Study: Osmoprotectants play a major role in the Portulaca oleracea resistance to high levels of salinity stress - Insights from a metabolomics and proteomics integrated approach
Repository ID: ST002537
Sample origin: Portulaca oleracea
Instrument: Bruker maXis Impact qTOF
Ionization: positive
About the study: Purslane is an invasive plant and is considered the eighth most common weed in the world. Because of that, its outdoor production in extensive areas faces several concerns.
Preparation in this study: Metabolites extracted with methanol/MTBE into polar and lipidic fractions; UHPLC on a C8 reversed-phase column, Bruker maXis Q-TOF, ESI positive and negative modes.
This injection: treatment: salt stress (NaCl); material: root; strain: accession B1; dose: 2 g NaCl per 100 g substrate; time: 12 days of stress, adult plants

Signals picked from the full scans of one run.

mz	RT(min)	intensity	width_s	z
780.556	7.87	9.0e2	13	2
461.363	7.88	1.1e3	53	-
681.493	7.88	9.8e2	30	-
777.899	7.88	7.7e2	4	-
855.622	7.88	7.3e2	4	-
424.460	7.88	8.4e2	16	-
661.815	7.88	8.2e2	6	-
739.203	7.88	8.0e2	9	-
923.011	7.88	8.0e2	12	-
377.327	7.89	1.0e3	9	-
354.284	7.89	1.0e3	23	-
433.334	7.89	7.7e2	4	-
1013.227	7.90	1.1e3	29	-
722.517	7.90	9.0e2	11	-
362.868	7.90	7.9e2	3	-
1100.286	7.90	7.4e2	8	-
933.007	7.92	1.0e3	4	-
681.161	7.93	8.2e2	6	-
327.077	7.93	7.5e2	7	-
797.581	7.93	1.2e3	45	-
378.900	7.94	1.4e3	26	-
896.640	7.94	8.2e2	15	-
506.855	7.94	8.0e2	5	-
408.457	7.95	1.2e3	26	-
360.323	7.95	9.6e2	5	-
955.185	7.95	9.2e2	17	-
926.164	7.95	9.0e2	15	-
642.467	7.95	7.2e2	7	-
894.318	7.96	8.8e2	5	-
855.957	7.96	8.5e2	9	-
751.538	7.96	8.1e2	9	-
693.496	7.97	1.1e3	4	-
300.927	7.97	8.0e2	6	-
406.330	7.98	8.8e2	9	-
758.554	7.99	9.8e2	9	-
719.857	7.99	9.7e2	7	-
816.928	7.99	8.1e2	12	-
720.524	7.99	7.6e2	4	-
723.017	8.00	9.0e2	4	-
925.662	8.01	1.2e3	18	-
855.627	8.01	8.8e2	3	-
933.341	8.01	8.3e2	5	-
486.307	8.03	1.0e3	28	-
868.122	8.03	9.8e2	34	-
306.894	8.03	8.8e2	15	-
739.206	8.03	7.8e2	4	-
526.430	8.05	9.0e2	11	-
954.684	8.05	8.4e2	14	-
797.247	8.05	8.1e2	7	-
391.342	8.05	7.5e2	4	-
471.796	8.07	1.6e3	7	-
661.814	8.07	1.0e3	4	-
300.931	8.07	8.3e2	8	-
1222.992	8.07	7.3e2	3	-
433.438	8.08	1.1e3	13	-
751.536	8.08	8.5e2	11	-
797.915	8.08	8.7e2	14	-
377.327	8.08	7.4e2	7	-
324.152	8.09	9.7e2	23	-
436.278	8.11	1.1e3	46	-
855.620	8.11	8.7e2	5	-
308.194	8.11	8.2e2	5	-
360.323	8.11	7.9e2	12	-
778.567	8.12	1.1e3	3	-
913.664	8.12	9.3e2	4	-
512.417	8.12	8.4e2	3	-
506.853	8.12	8.2e2	5	-
664.463	8.13	1.1e3	26	-
817.263	8.13	8.1e2	8	-
684.202	8.13	7.3e2	6	-
345.135	8.13	9.0e2	11	-
896.644	8.13	8.0e2	3	-
836.273	8.14	1.0e3	57	-
359.315	8.15	8.5e2	8	-
874.967	8.15	7.8e2	14	-
523.864	8.16	1.0e3	42	-
661.814	8.16	7.2e2	3	-
562.520	8.17	1.0e3	11	-
693.494	8.17	7.7e2	10	-
933.345	8.18	9.0e2	4	-
832.244	8.18	8.5e2	5	-
758.550	8.18	8.8e2	7	-
984.206	8.18	8.4e2	36	-
810.080	8.18	7.5e2	13	-
817.597	8.20	8.0e2	6	-
552.447	8.20	7.9e2	8	-
836.611	8.20	7.4e2	12	-
809.578	8.21	1.1e3	20	-
1013.228	8.21	7.7e2	7	-
593.454	8.22	1.4e3	15	-
613.447	8.22	1.3e3	17	-
780.557	8.22	9.7e2	17	-
700.843	8.23	1.1e3	110	-
344.228	8.23	1.2e3	44	-
1048.801	8.23	8.6e2	14	-
362.866	8.23	7.7e2	8	-
297.877	8.24	7.8e2	5	-
457.265	8.25	1.4e3	3	-
610.432	8.25	1.2e3	18	-
473.829	8.25	9.6e2	34	-
